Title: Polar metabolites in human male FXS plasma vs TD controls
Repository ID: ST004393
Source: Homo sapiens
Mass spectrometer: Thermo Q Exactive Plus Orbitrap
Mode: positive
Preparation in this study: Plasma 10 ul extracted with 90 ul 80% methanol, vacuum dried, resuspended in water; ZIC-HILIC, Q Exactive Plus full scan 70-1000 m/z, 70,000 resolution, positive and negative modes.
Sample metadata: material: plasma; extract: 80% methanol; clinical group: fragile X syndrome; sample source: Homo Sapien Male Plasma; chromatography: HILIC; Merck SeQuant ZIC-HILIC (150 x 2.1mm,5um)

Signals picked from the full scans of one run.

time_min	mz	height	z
1.95	526.410	2.0e5	-
1.95	209.153	2.0e5	-
1.95	449.362	2.0e5	-
1.95	769.557	1.8e5	-
1.95	239.164	1.6e5	-
1.95	533.383	1.5e5	-
1.95	400.244	1.4e5	-
1.95	482.384	1.3e5	-
1.95	313.237	1.3e5	-
1.95	774.562	1.2e5	-
1.95	191.143	1.1e5	-
1.95	223.064	1.1e5	-
1.95	87.622	1.1e5	-
1.95	513.248	1.1e5	-
1.95	135.117	1.1e5	-
1.95	189.891	1.0e5	-
1.95	84.045	9.7e4	-
1.95	82.508	7.4e4	-
1.98	118.065	3.6e5	-
1.98	746.566	3.2e5	1
1.98	353.196	2.5e5	-
1.98	735.572	2.5e5	-
1.98	610.184	2.4e5	1
1.98	111.081	2.4e5	-
1.98	221.153	1.9e5	-
1.98	369.169	1.7e5	-
1.98	153.091	1.5e5	-
1.98	805.555	1.5e5	-
1.98	437.325	1.4e5	-
1.98	421.330	7.7e4	-
2.00	267.122	4.2e5	-
2.00	159.065	3.8e5	-
2.00	246.152	3.7e5	-
2.00	119.086	3.3e5	-
2.00	109.101	3.0e5	-
2.00	95.086	2.3e5	-
2.00	269.226	2.2e5	-
2.00	123.117	2.0e5	-
2.00	78.174	1.6e5	-
2.00	460.269	1.5e5	-
2.00	147.080	1.5e5	-
2.00	125.082	1.2e5	-
2.00	93.070	1.1e5	-
2.00	267.195	1.0e5	-
2.00	850.667	9.5e4	-
2.00	167.107	7.8e4	-
2.02	97.065	2.5e5	-
2.02	209.060	2.1e5	-
2.02	281.102	1.8e5	-
2.02	195.138	1.6e5	-
2.02	113.060	1.5e5	-
2.02	684.202	1.5e5	1
2.02	824.649	1.2e5	-
2.02	151.112	1.2e5	-
2.02	193.159	8.7e4	-
2.02	149.092	8.0e4	-
2.05	316.212	3.9e5	-
2.05	315.133	3.8e5	-
2.05	249.185	2.4e5	-
2.05	416.315	2.1e5	-
2.05	727.575	2.0e5	-
2.05	757.621	1.8e5	-
2.05	121.101	1.5e5	-
2.05	775.600	1.4e5	-
2.05	119.049	1.4e5	-
2.05	77.951	1.2e5	-
2.05	800.614	1.2e5	-
2.05	158.081	1.1e5	-
2.05	647.511	1.1e5	-
2.05	211.133	1.0e5	-
2.05	139.075	7.4e4	-
2.07	123.081	4.2e5	-
2.07	312.159	3.7e5	-
2.07	183.078	3.2e5	-
2.07	401.159	3.1e5	-
2.07	786.658	2.5e5	-
2.07	218.121	2.2e5	-
2.07	673.528	2.1e5	-
2.07	592.470	2.0e5	-
2.07	255.159	1.9e5	-
2.07	172.169	1.8e5	-
2.07	283.117	1.7e5	-
2.07	311.221	1.0e5	-
2.07	141.091	8.7e4	-
2.09	552.402	3.2e5	-
2.09	796.525	2.6e5	-
2.09	428.373	2.5e5	-
2.09	464.282	1.8e5	-
2.09	538.422	1.8e5	-
2.09	403.175	1.6e5	-
2.09	809.650	1.3e5	-
2.09	109.065	1.0e5	-
2.09	179.107	9.2e4	-
2.12	572.371	4.0e5	-
2.12	538.386	3.7e5	-
2.12	279.093	2.6e5	-
2.12	218.154	1.8e5	-
2.12	115.076	1.6e5	-
2.12	732.608	1.5e5	-
2.12	269.100	1.4e5	-
